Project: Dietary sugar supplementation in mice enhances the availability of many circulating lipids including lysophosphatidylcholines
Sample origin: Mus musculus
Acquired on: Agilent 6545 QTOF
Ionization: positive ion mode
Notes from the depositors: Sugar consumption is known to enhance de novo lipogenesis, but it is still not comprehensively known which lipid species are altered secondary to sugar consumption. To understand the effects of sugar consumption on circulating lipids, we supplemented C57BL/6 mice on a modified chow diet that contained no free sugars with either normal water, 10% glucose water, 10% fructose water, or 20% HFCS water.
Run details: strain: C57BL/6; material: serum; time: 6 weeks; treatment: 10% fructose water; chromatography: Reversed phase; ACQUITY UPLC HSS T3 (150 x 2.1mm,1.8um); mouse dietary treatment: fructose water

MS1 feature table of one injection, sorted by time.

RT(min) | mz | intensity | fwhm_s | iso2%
0.68 | 1452.7 | 3.5e2 | 14 | -
0.69 | 716.4 | 3.6e2 | 6 | -
0.75 | 487.4 | 3.7e2 | 5 | -
0.79 | 760.5 | 3.7e2 | 35 | -
0.85 | 487.4 | 3.7e2 | 10 | -
0.86 | 804.5 | 3.6e2 | 9 | -
0.97 | 804.5 | 3.5e2 | 5 | -
1.17 | 484.4 | 3.7e2 | 8 | -
1.22 | 440.9 | 4.1e2 | 36 | -
1.27 | 362.8 | 6.2e2 | 4 | -
1.27 | 293.1 | 4.9e2 | 2 | -
1.28 | 768.5 | 1.8e3 | 3 | -
1.28 | 322.1 | 1.3e3 | 3 | -
1.28 | 243.2 | 1.1e3 | 5 | -
1.28 | 1347.2 | 5.3e2 | 4 | -
1.28 | 193.1 | 4.4e2 | 7 | -
1.28 | 1501.2 | 4.2e2 | 4 | -
1.28 | 345.2 | 3.8e2 | 2 | -
1.28 | 361.3 | 1.9e3 | 4 | -
1.28 | 565.3 | 5.5e2 | 3 | -
1.28 | 441.3 | 4.4e2 | 2 | -
1.29 | 1153.4 | 6.7e2 | 5 | -
1.29 | 499.4 | 3.6e2 | 2 | -
1.30 | 995.3 | 2.0e3 | 4 | -
1.30 | 1171.3 | 1.8e3 | 5 | -
1.30 | 1100.3 | 9.3e2 | 4 | -
1.30 | 325.1 | 7.7e2 | 4 | -
1.30 | 233.1 | 6.5e2 | 7 | -
1.30 | 199.1 | 5.6e2 | 6 | -
1.31 | 171.1 | 5.2e2 | 4 | -
1.31 | 264.2 | 4.2e2 | 6 | -
1.31 | 585.4 | 3.8e2 | 4 | -
1.32 | 248.1 | 2.4e3 | 2 | -
1.32 | 165.1 | 5.7e2 | 2 | -
1.32 | 356.1 | 5.7e2 | 3 | -
1.32 | 241.1 | 4.4e2 | 3 | -
1.33 | 229.1 | 1.0e3 | 3 | -
1.33 | 267.1 | 7.0e2 | 3 | -
1.33 | 290.2 | 4.5e2 | 4 | -
1.33 | 213.1 | 4.5e2 | 4 | -
1.33 | 255.2 | 3.4e2 | 5 | -
1.33 | 154.1 | 2.1e3 | 3 | -
1.33 | 158.1 | 9.9e2 | 2 | -
1.33 | 276.1 | 8.2e2 | 6 | -
1.33 | 169.1 | 6.8e2 | 6 | -
1.33 | 209.1 | 5.3e2 | 17 | -
1.33 | 212.1 | 4.5e2 | 2 | -
1.33 | 225.2 | 3.9e2 | 8 | -
1.33 | 215.1 | 3.8e2 | 5 | -
1.33 | 222.1 | 3.4e2 | 5 | -
1.34 | 194.1 | 2.0e3 | 6 | -
1.34 | 232.1 | 1.8e3 | 3 | 29
1.34 | 191.1 | 1.8e3 | 6 | -
1.34 | 171.1 | 1.1e3 | 3 | -
1.34 | 302.2 | 1.0e3 | 7 | -
1.34 | 174.1 | 7.0e2 | 6 | -
1.34 | 155.1 | 5.8e2 | 9 | -
1.34 | 153.1 | 5.3e2 | 5 | -
1.34 | 174.1 | 4.7e2 | 4 | -
1.34 | 197.1 | 4.0e2 | 2 | -
1.34 | 250.2 | 3.9e2 | 5 | -
1.34 | 175.1 | 3.8e2 | 4 | -
1.34 | 214.1 | 3.8e2 | 2 | -
1.35 | 393.2 | 1.6e3 | 2 | -
1.35 | 185.1 | 1.5e3 | 5 | -
1.35 | 167.1 | 1.2e3 | 2 | -
1.35 | 490.3 | 1.1e3 | 5 | -
1.35 | 599.4 | 9.7e2 | 4 | -
1.35 | 235.2 | 9.4e2 | 4 | -
1.35 | 249.2 | 8.9e2 | 3 | -
1.35 | 170.1 | 7.9e2 | 5 | -
1.35 | 247.1 | 7.8e2 | 3 | -
1.35 | 198.1 | 7.3e2 | 4 | -
1.35 | 150.1 | 6.8e2 | 7 | -
1.35 | 216.2 | 6.6e2 | 6 | -
1.35 | 182.1 | 6.5e2 | 6 | -
1.35 | 239.2 | 6.3e2 | 5 | -
1.35 | 199.1 | 6.2e2 | 7 | -
1.35 | 169.1 | 6.1e2 | 3 | -
1.35 | 222.1 | 5.8e2 | 2 | -
1.35 | 178.1 | 4.8e2 | 4 | -
1.35 | 224.1 | 4.8e2 | 16 | -
1.35 | 200.1 | 4.5e2 | 10 | -
1.35 | 186.1 | 4.2e2 | 5 | -
1.35 | 309.2 | 4.0e2 | 5 | -
1.35 | 187.1 | 4.0e2 | 3 | -
1.36 | 158.1 | 2.2e3 | 5 | -
1.36 | 154.1 | 1.8e3 | 4 | -
1.36 | 433.3 | 1.8e3 | 3 | -
1.36 | 154.1 | 1.6e3 | 5 | -
1.36 | 152.1 | 1.4e3 | 6 | -
1.36 | 151.1 | 1.4e3 | 7 | -
1.36 | 180.1 | 1.4e3 | 6 | -
1.36 | 208.1 | 1.3e3 | 5 | -
1.36 | 193.2 | 1.2e3 | 4 | -
1.36 | 235.2 | 1.2e3 | 4 | -
1.36 | 170.1 | 1.1e3 | 2 | -
1.36 | 152.1 | 9.5e2 | 6 | -
1.36 | 196.1 | 8.2e2 | 6 | -
1.36 | 358.2 | 7.1e2 | 8 | -
1.36 | 159.1 | 7.1e2 | 5 | -
1.36 | 183.1 | 6.5e2 | 9 | -
1.36 | 197.2 | 6.3e2 | 5 | -
1.36 | 198.1 | 6.0e2 | 5 | -
1.36 | 182.1 | 5.7e2 | 7 | -
1.36 | 212.1 | 5.6e2 | 3 | -
1.36 | 196.1 | 5.5e2 | 8 | -
1.36 | 666.4 | 5.5e2 | 5 | -
1.36 | 201.1 | 5.3e2 | 5 | -
1.36 | 188.1 | 5.3e2 | 5 | -
1.36 | 237.2 | 5.0e2 | 7 | -
1.36 | 157.1 | 4.9e2 | 19 | -
1.36 | 533.3 | 4.6e2 | 4 | -
1.36 | 238.2 | 4.5e2 | 6 | -
1.36 | 314.2 | 4.5e2 | 7 | -
1.36 | 210.1 | 4.4e2 | 6 | -
1.36 | 253.1 | 4.3e2 | 4 | -
1.36 | 236.1 | 4.3e2 | 5 | -
1.36 | 252.2 | 4.1e2 | 4 | -
1.36 | 318.2 | 4.1e2 | 4 | -
1.36 | 265.0 | 3.9e2 | 3 | -
1.36 | 201.1 | 3.8e2 | 5 | -
1.36 | 200.1 | 3.7e2 | 4 | -
1.36 | 189.1 | 3.7e2 | 6 | -
1.36 | 201.2 | 3.6e2 | 3 | -
1.37 | 275.1 | 2.3e3 | 2 | -
1.37 | 319.1 | 2.2e3 | 4 | -
1.37 | 229.2 | 2.1e3 | 6 | -
1.37 | 166.1 | 1.8e3 | 5 | -
1.37 | 231.1 | 1.7e3 | 7 | -
1.37 | 363.2 | 1.3e3 | 3 | -
1.37 | 219.1 | 1.2e3 | 6 | -
1.37 | 160.1 | 1.2e3 | 4 | -
1.37 | 217.1 | 1.1e3 | 2 | -
1.37 | 262.2 | 1.1e3 | 7 | -
1.37 | 407.2 | 1.0e3 | 5 | -
1.37 | 247.1 | 1.0e3 | 4 | -
1.37 | 203.1 | 9.0e2 | 3 | -
1.37 | 153.1 | 8.6e2 | 6 | -
1.37 | 262.2 | 8.2e2 | 4 | -
1.37 | 402.2 | 8.2e2 | 7 | -
1.37 | 207.1 | 8.0e2 | 6 | -
1.37 | 246.2 | 7.8e2 | 6 | -
1.37 | 209.1 | 7.6e2 | 3 | -
1.37 | 179.1 | 7.5e2 | 5 | -
1.37 | 181.1 | 7.4e2 | 5 | -
1.37 | 622.4 | 7.3e2 | 7 | -
1.37 | 251.1 | 7.0e2 | 10 | -
1.37 | 370.7 | 6.9e2 | 5 | -
1.37 | 193.1 | 6.7e2 | 6 | -
1.37 | 223.1 | 6.6e2 | 7 | -
1.37 | 682.4 | 5.0e2 | 5 | -
1.37 | 234.1 | 4.8e2 | 8 | -
1.37 | 423.3 | 4.6e2 | 3 | -
1.37 | 184.1 | 4.4e2 | 6 | -
1.37 | 198.2 | 4.3e2 | 10 | -
1.37 | 191.1 | 4.1e2 | 3 | -
1.37 | 213.1 | 4.1e2 | 7 | -
1.37 | 489.3 | 4.1e2 | 5 | -
1.37 | 828.5 | 3.6e2 | 5 | -
1.37 | 190.1 | 3.5e2 | 5 | -
1.38 | 226.1 | 1.6e3 | 4 | -
1.38 | 153.1 | 1.6e3 | 5 | -
1.38 | 169.1 | 1.3e3 | 4 | -
1.38 | 165.1 | 1.1e3 | 5 | -
1.38 | 167.1 | 1.1e3 | 6 | -
1.38 | 241.2 | 1.0e3 | 5 | -
1.38 | 594.4 | 9.5e2 | 6 | -
1.38 | 638.4 | 7.9e2 | 7 | -
1.38 | 242.1 | 7.5e2 | 5 | -
1.38 | 226.2 | 5.0e2 | 8 | -
1.38 | 155.2 | 4.9e2 | 2 | -
1.38 | 428.3 | 4.4e2 | 5 | -
1.38 | 760.5 | 4.3e2 | 8 | -
1.38 | 445.3 | 4.2e2 | 5 | -
1.38 | 187.1 | 3.9e2 | 5 | -
1.38 | 392.7 | 3.7e2 | 3 | -
1.38 | 468.3 | 3.6e2 | 4 | -
1.38 | 710.4 | 3.5e2 | 5 | -
1.38 | 548.3 | 3.5e2 | 7 | -
1.38 | 214.1 | 1.9e3 | 3 | -
1.38 | 696.4 | 1.8e3 | 6 | -
1.38 | 184.1 | 1.3e3 | 4 | -
1.38 | 740.5 | 1.2e3 | 5 | -
1.38 | 534.3 | 9.7e2 | 5 | -
1.38 | 180.1 | 7.4e2 | 7 | -
1.38 | 578.3 | 7.2e2 | 7 | -
1.38 | 784.5 | 7.1e2 | 5 | -
1.38 | 264.2 | 6.2e2 | 4 | -
1.38 | 183.1 | 5.8e2 | 4 | -
1.38 | 181.2 | 5.7e2 | 4 | -
1.38 | 547.3 | 5.7e2 | 6 | -
1.38 | 151.1 | 4.8e2 | 18 | -
1.38 | 197.1 | 4.7e2 | 8 | -
1.38 | 220.1 | 4.5e2 | 6 | -
1.38 | 384.2 | 4.5e2 | 7 | -
1.38 | 348.1 | 4.3e2 | 3 | -
1.39 | 232.2 | 1.8e3 | 3 | -
1.39 | 218.1 | 1.6e3 | 3 | -
1.39 | 550.3 | 1.0e3 | 7 | -
